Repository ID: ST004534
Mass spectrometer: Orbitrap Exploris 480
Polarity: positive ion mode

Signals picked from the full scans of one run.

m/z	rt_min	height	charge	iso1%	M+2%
389.214	0.22	1.9e5	-	-	-
356.291	0.22	1.2e5	-	-	-
363.178	0.23	1.1e6	-	-	-
375.235	0.23	4.1e5	-	-	-
369.199	0.23	3.5e5	-	-	-
388.254	0.23	1.7e5	-	-	-
359.204	0.23	1.4e5	-	-	-
372.243	0.23	1.4e5	-	-	-
363.310	0.25	3.4e5	-	-	-
350.166	0.25	1.5e5	-	-	-
358.226	0.25	1.1e5	-	-	-
374.303	0.26	5.4e5	-	-	-
376.319	0.26	4.8e5	1	28	-
379.209	0.26	2.3e5	-	-	-
359.256	0.26	1.4e5	-	-	-
386.907	0.27	7.8e5	-	-	-
362.328	0.27	6.4e5	-	-	-
384.308	0.27	5.6e5	-	-	-
379.318	0.27	4.7e5	1	14	13
361.198	0.27	3.7e5	-	-	-
353.341	0.27	3.7e5	-	-	-
352.321	0.27	3.2e5	-	-	-
377.230	0.27	3.2e5	-	-	-
360.839	0.27	2.9e5	1	13	-
359.371	0.27	2.8e5	-	-	-
363.288	0.27	2.8e5	-	-	-
370.741	0.27	2.8e5	-	-	-
355.070	0.27	2.2e5	1	30	21
363.156	0.27	1.9e5	-	-	-
358.330	0.27	1.7e5	1	23	-
366.297	0.27	1.7e5	-	-	-
356.352	0.27	1.7e5	-	-	-
368.389	0.27	1.6e5	-	-	-
381.224	0.27	1.4e5	-	-	-
373.271	0.27	1.4e5	-	-	-
391.299	0.27	1.3e5	-	-	-
365.304	0.27	1.3e5	-	-	-
373.234	0.27	1.2e5	-	-	-
375.287	0.27	1.2e5	-	-	-
355.246	0.27	1.2e5	-	-	-
398.242	0.28	6.9e5	1	18	-
355.283	0.28	5.4e5	-	-	-
357.240	0.28	4.7e5	1	38	9
350.303	0.28	3.4e5	-	-	-
391.246	0.28	3.2e5	-	-	-
391.209	0.28	2.7e5	-	-	-
374.363	0.28	2.1e5	-	-	-
385.272	0.28	2.0e5	-	-	-
368.315	0.28	1.9e5	-	-	-
387.198	0.28	1.6e5	-	-	-
369.124	0.28	1.5e5	1	29	-
386.275	0.28	1.4e5	-	-	-
398.275	0.28	1.2e5	-	-	-
351.251	0.29	4.0e5	-	-	-
363.251	0.29	3.5e5	-	-	-
361.366	0.29	2.6e5	-	-	-
375.214	0.29	2.0e5	-	-	-
387.179	0.29	1.5e5	-	-	-
378.297	0.29	1.3e5	-	-	-
381.012	0.29	1.3e5	3	40	-
383.204	0.30	1.6e6	1	20	-
358.368	0.30	1.1e6	-	-	-
379.282	0.30	4.8e5	1	19	15
381.333	0.30	4.5e5	-	-	-
399.176	0.30	3.6e5	-	-	-
350.987	0.30	3.0e5	-	-	-
365.266	0.30	2.7e5	-	-	-
367.282	0.30	2.6e5	1	17	-
389.339	0.30	2.3e5	-	-	-
394.367	0.30	2.2e5	-	-	-
382.694	0.30	2.1e5	-	-	-
384.691	0.30	1.9e5	-	-	-
357.275	0.30	1.9e5	-	-	-
364.951	0.30	1.8e5	-	-	-
395.277	0.30	1.5e5	-	-	-
359.960	0.30	1.5e5	3	60	-
361.162	0.30	1.4e5	-	-	-
359.219	0.30	1.2e5	-	-	-
384.913	0.30	1.2e5	-	-	-
369.351	0.32	3.4e7	1	27	4
360.324	0.32	1.6e7	1	26	-
381.297	0.32	3.2e6	1	24	-
393.298	0.32	1.3e6	1	23	-
383.331	0.32	7.6e5	1	26	-
375.323	0.32	7.0e5	-	-	-
368.425	0.32	6.6e5	-	-	-
397.329	0.32	5.4e5	1	21	27
386.296	0.32	5.1e5	-	-	-
383.315	0.32	4.7e5	-	-	-
385.347	0.32	4.6e5	1	29	-
361.272	0.32	3.8e5	-	-	-
359.315	0.32	3.7e5	-	-	-
353.303	0.32	3.1e5	-	-	-
371.101	0.32	2.4e5	-	-	-
354.335	0.32	2.1e5	1	30	-
376.931	0.32	1.8e5	-	-	-
353.230	0.32	1.6e5	-	-	-
352.357	0.32	1.3e5	-	-	-
386.399	0.32	1.3e5	1	28	-
377.266	0.33	6.1e5	1	19	9
377.302	0.33	5.6e5	-	-	-
371.221	0.33	4.8e5	-	-	-
365.193	0.33	4.6e5	1	19	-
397.271	0.33	4.6e5	-	-	-
390.709	0.33	4.3e5	-	-	-
372.225	0.33	3.1e5	-	-	-
372.347	0.33	3.1e5	-	-	-
392.313	0.33	3.0e5	-	-	-
395.388	0.33	2.7e5	-	-	-
390.968	0.33	2.5e5	1	12	15
397.383	0.33	2.3e5	-	-	-
365.231	0.33	2.0e5	1	18	28
385.309	0.33	1.7e5	-	-	-
366.373	0.34	3.7e5	-	-	-
367.209	0.34	3.1e5	-	-	-
393.261	0.34	2.8e5	1	19	-
353.137	0.34	2.6e5	-	-	-
379.246	0.34	2.6e5	1	23	15
386.715	0.34	2.5e5	-	-	-
363.214	0.34	2.5e5	-	-	-
371.315	0.34	2.4e5	-	-	-
371.162	0.34	2.3e5	-	-	-
361.182	0.34	2.3e5	-	-	-
395.240	0.34	2.0e5	1	21	-
389.266	0.34	1.6e5	-	-	-
363.326	0.34	1.3e5	-	-	-
383.367	0.34	1.3e5	-	-	-
365.279	0.35	2.8e5	-	-	-
365.136	0.35	2.3e5	1	21	14
391.318	0.35	2.1e5	-	-	-
389.230	0.35	2.1e5	-	-	-
369.427	0.35	1.9e5	-	-	-
357.262	0.35	1.7e5	-	-	-
371.328	0.35	1.3e5	-	-	-
375.306	0.35	1.2e5	-	-	-
377.340	0.35	1.2e5	-	-	-
403.307	0.49	1.7e5	-	-	-
405.246	0.52	2.6e5	-	-	-
409.183	0.52	1.5e5	-	-	-
449.376	0.52	1.2e5	-	-	-
453.209	0.65	2.3e5	1	27	-
474.347	0.66	1.8e5	-	-	-
457.272	0.67	2.4e5	-	-	-
466.374	0.67	2.0e5	1	28	-
479.868	0.67	1.7e5	-	-	-
463.202	0.67	1.4e5	-	-	-
454.171	0.69	4.6e5	-	-	-
476.870	0.69	2.3e5	-	-	-
474.871	0.69	1.6e5	2	37	-
487.448	0.69	1.3e5	1	33	-
463.267	0.69	1.3e5	1	32	-
473.323	0.69	1.3e5	-	-	-
507.329	0.72	1.2e6	1	32	-
501.374	0.72	7.5e5	-	-	-
546.400	0.72	4.4e5	-	-	-
534.348	0.72	3.9e5	-	-	-
530.353	0.72	2.2e5	-	-	-
505.351	0.72	1.4e5	-	-	-
501.464	0.73	2.2e6	1	37	-
512.415	0.73	6.5e5	-	-	-
508.623	0.73	4.4e5	-	-	-
517.460	0.73	3.8e5	-	-	-
521.434	0.73	3.7e5	-	-	-
520.603	0.73	3.2e5	-	-	-
540.569	0.73	2.6e5	-	-	-
513.334	0.73	1.7e5	-	-	-
537.165	0.73	1.6e5	-	-	-
501.087	0.73	1.6e5	-	-	-
508.582	0.73	1.4e5	-	-	-
524.329	0.73	1.2e5	-	-	-
510.555	0.73	1.2e5	-	-	-
526.431	0.73	1.2e5	-	-	-
539.540	0.74	1.1e6	-	-	-
519.513	0.74	9.9e5	-	-	-
513.355	0.74	9.2e5	1	36	-
506.501	0.74	5.5e5	-	-	-
517.349	0.74	5.0e5	-	-	-
531.436	0.74	3.4e5	-	-	-
518.373	0.74	3.3e5	-	-	-
505.385	0.74	2.8e5	1	43	-
531.366	0.74	2.7e5	-	-	-
535.450	0.74	2.5e5	-	-	-
525.286	0.74	2.4e5	-	-	-
524.009	0.74	2.2e5	-	-	-
538.593	0.74	1.7e5	-	-	-
547.223	0.74	1.7e5	-	-	-
527.335	0.74	1.7e5	-	-	-
521.272	0.74	1.4e5	-	-	-
525.375	0.74	1.3e5	-	-	-
532.261	0.74	1.2e5	-	-	-
537.394	0.76	1.8e6	1	35	12
532.514	0.76	6.6e5	-	-	-
531.483	0.76	4.4e5	-	-	-
533.417	0.76	3.5e5	-	-	-
524.598	0.76	3.2e5	-	-	-
537.465	0.76	2.8e5	-	-	-
547.400	0.76	2.4e5	2	65	-
545.492	0.76	2.1e5	-	-	-
526.556	0.76	2.0e5	-	-	-
526.519	0.76	1.7e5	-	-	-
516.416	0.76	1.5e5	-	-	-
548.436	0.76	1.4e5	-	-	-
528.482	0.77	9.3e5	-	-	-
545.528	0.77	8.8e5	1	45	-
516.483	0.77	8.2e5	-	-	-
545.345	0.77	4.9e5	-	-	-
508.990	0.77	3.6e5	-	-	-
504.484	0.77	3.0e5	-	-	-
521.309	0.77	2.8e5	-	-	-
530.981	0.77	2.5e5	-	-	-
529.386	0.77	2.0e5	1	54	80
507.477	0.77	1.9e5	-	-	-
508.401	0.77	1.8e5	-	-	-
518.462	0.77	1.4e5	-	-	-
501.354	0.77	1.4e5	2	69	-
510.558	0.77	1.3e5	-	-	-
501.428	0.77	1.3e5	-	-	-
500.609	0.77	1.2e5	-	-	-
534.488	0.77	1.2e5	-	-	-
544.513	0.78	1.4e6	-	-	-
515.551	0.78	7.2e5	-	-	-
513.465	0.78	5.0e5	1	31	-
520.515	0.78	5.0e5	-	-	-
547.360	0.78	3.5e5	1	40	-
546.350	0.78	3.3e5	-	-	-
529.459	0.78	3.2e5	-	-	-
511.465	0.78	2.4e5	1	35	-
503.332	0.78	2.2e5	-	-	-
535.287	0.78	1.7e5	-	-	-
547.324	0.78	1.6e5	-	-	-
543.454	0.78	1.5e5	-	-	-
519.258	0.78	1.4e5	-	-	-
505.277	0.78	1.3e5	-	-	-
536.453	0.78	1.3e5	-	-	-
533.529	0.79	4.4e6	-	-	-
524.475	0.79	2.9e6	1	13	7
531.511	0.79	1.6e6	-	-	-
540.535	0.79	7.9e5	1	39	-
509.277	0.79	7.8e5	-	-	-
506.626	0.79	6.1e5	-	-	-
510.525	0.79	4.8e5	-	-	-
520.439	0.79	4.8e5	-	-	-
531.258	0.79	3.4e5	-	-	-
511.340	0.79	2.3e5	-	-	-
503.298	0.79	1.9e5	-	-	-
505.333	0.79	1.8e5	-	-	-
514.416	0.79	1.8e5	-	-	-
516.333	0.79	1.6e5	3	49	-
504.409	0.79	1.6e5	-	-	-
528.264	0.79	1.6e5	-	-	-
516.446	0.79	1.6e5	-	-	-
527.480	0.80	2.6e6	-	-	-
530.499	0.80	1.7e6	-	-	-
545.455	0.80	4.8e5	-	-	-
525.543	0.80	4.5e5	-	-	-
543.476	0.80	2.7e5	-	-	-
537.304	0.80	1.8e5	-	-	-
522.559	0.80	1.7e5	-	-	-
503.444	0.80	1.5e5	-	-	-
537.949	0.80	1.4e5	-	-	-
507.365	0.80	1.3e5	-	-	-
502.723	0.80	1.2e5	-	-	-
536.546	0.82	1.7e6	-	-	-
515.412	0.82	4.6e5	-	-	-
530.526	0.82	2.7e5	-	-	-
516.554	0.82	2.7e5	-	-	-
507.293	0.82	2.4e5	-	-	-
523.527	0.82	2.2e5	-	-	-
525.459	0.82	2.1e5	-	-	-
549.899	0.82	1.8e5	-	-	-
518.606	0.82	1.4e5	-	-	-
525.250	0.82	1.3e5	-	-	-
521.529	0.83	2.2e6	-	-	-
508.545	0.83	1.4e6	-	-	-
511.244	0.83	4.2e5	1	38	-
535.429	0.83	4.2e5	-	-	-
518.498	0.83	3.4e5	-	-	-
519.870	0.83	3.0e5	1	33	-
517.421	0.83	2.6e5	1	34	-
503.373	0.83	2.2e5	-	-	-
523.325	0.83	2.1e5	-	-	-
505.313	0.83	2.1e5	-	-	-
519.365	0.83	2.0e5	-	-	-
503.205	0.83	1.9e5	-	-	-
543.437	0.83	1.6e5	-	-	-
524.453	0.83	1.4e5	-	-	-
543.329	0.83	1.4e5	-	-	-
513.376	0.83	1.2e5	-	-	-
517.277	0.83	1.2e5	-	-	-
521.456	0.84	4.6e6	1	37	-
515.480	0.84	2.2e6	-	-	-
536.576	0.84	2.0e6	1	41	-
547.471	0.84	2.0e6	-	-	-
537.912	0.84	1.3e6	-	-	-
547.544	0.84	1.1e6	1	48	-
524.540	0.84	1.1e6	-	-	-
549.561	0.84	1.0e6	-	-	-
512.504	0.84	8.4e5	-	-	-
505.422	0.84	4.5e5	-	-	-
545.399	0.84	4.2e5	-	-	-
509.503	0.84	3.5e5	-	-	-
535.343	0.84	1.6e5	-	-	-
503.895	0.84	1.2e5	-	-	-
533.884	0.85	7.7e6	-	-	-
529.495	0.85	4.4e6	-	-	-
538.492	0.85	2.5e6	-	-	-
536.475	0.85	1.8e6	-	-	-
541.495	0.85	1.7e6	-	-	-
507.440	0.85	1.6e6	1	34	-
531.889	0.85	1.4e6	-	-	-
505.498	0.85	1.3e6	-	-	-
539.883	0.85	9.8e5	1	17	-
536.886	0.85	8.3e5	-	-	-
503.481	0.85	7.8e5	-	-	-
523.600	0.85	7.3e5	-	-	-
513.411	0.85	5.7e5	-	-	-
534.459	0.85	5.2e5	-	-	-
535.918	0.85	3.7e5	-	-	-
510.282	0.85	3.0e5	-	-	-
524.371	0.85	2.3e5	-	-	-
546.456	0.85	2.0e5	-	-	-
509.883	0.85	1.9e5	-	-	-
511.528	0.85	1.8e5	-	-	-
509.524	0.85	1.7e5	-	-	-
523.893	0.85	1.7e5	-	-	-
506.891	0.85	1.6e5	-	-	-
500.452	0.85	1.5e5	-	-	-
545.204	0.85	1.4e5	-	-	-
541.203	0.85	1.4e5	-	-	-
522.437	0.85	1.4e5	-	-	-
507.207	0.85	1.2e5	-	-	-
553.367	0.91	1.6e5	-	-	-
585.523	0.92	1.5e5	-	-	-
562.524	0.93	1.7e5	-	-	-
561.486	0.96	7.8e5	1	42	-
559.433	0.96	2.8e5	-	-	-
561.337	0.96	2.4e5	-	-	-
590.428	0.96	1.7e5	-	-	-
562.869	0.96	1.4e5	-	-	-
577.480	0.97	7.0e5	-	-	-
567.572	0.97	6.9e5	-	-	-
562.563	0.97	6.5e5	-	-	-
565.910	0.97	2.8e5	-	-	-
562.588	0.97	1.3e5	-	-	-
591.533	0.98	3.3e5	-	-	-
560.546	0.98	3.3e5	-	-	-
591.887	0.98	2.9e5	-	-	-
590.595	0.98	2.9e5	-	-	-
554.905	0.98	2.1e5	-	-	-
552.358	0.98	2.1e5	-	-	-
553.512	0.98	1.9e5	-	-	-
584.296	0.98	1.8e5	-	-	-
579.496	0.98	1.7e5	1	43	-
575.284	0.98	1.6e5	-	-	-
558.874	0.98	1.4e5	-	-	-
569.526	0.99	1.2e6	-	-	-
564.580	0.99	6.1e5	-	-	-
550.558	0.99	5.6e5	1	35	-
599.573	0.99	4.9e5	-	-	-
582.529	0.99	2.9e5	-	-	-
595.381	0.99	2.8e5	-	-	-
554.497	0.99	2.8e5	-	-	-
576.573	0.99	2.1e5	-	-	-
593.502	0.99	1.5e5	-	-	-
590.557	0.99	1.3e5	-	-	-
559.131	0.99	1.2e5	-	-	-
577.519	1.01	3.6e6	1	41	-
579.535	1.01	9.9e5	-	-	-
576.503	1.01	6.2e5	-	-	-
578.587	1.01	4.6e5	-	-	-
551.631	1.01	2.9e5	1	24	-
571.471	1.01	2.2e5	-	-	-
578.374	1.01	1.9e5	-	-	-
589.429	1.01	1.7e5	-	-	-
569.313	1.01	1.6e5	-	-	-
567.305	1.01	1.5e5	-	-	-
593.549	1.01	1.4e5	-	-	-
563.503	1.02	1.9e6	-	-	-
571.542	1.02	1.5e6	-	-	-
565.520	1.02	1.4e6	1	43	-
575.463	1.02	5.8e5	-	-	-
578.483	1.02	3.1e5	-	-	-
561.374	1.02	2.8e5	-	-	-
559.471	1.02	2.5e5	-	-	-
588.470	1.02	2.2e5	-	-	-
598.561	1.02	2.0e5	-	-	-
574.562	1.02	1.9e5	-	-	-
579.437	1.02	1.8e5	-	-	-
568.573	1.02	1.7e5	-	-	-
585.288	1.02	1.4e5	-	-	-
560.904	1.02	1.4e5	-	-	-
618.551	1.05	3.0e5	-	-	-
624.576	1.05	1.9e5	-	-	-
648.668	1.05	1.7e5	-	-	-
625.628	1.05	1.5e5	-	-	-
649.453	1.05	1.4e5	-	-	-
647.669	1.07	2.0e5	-	-	-
643.604	1.07	1.9e5	-	-	-
637.697	1.07	1.6e5	-	-	-
601.871	1.07	1.4e5	-	-	-
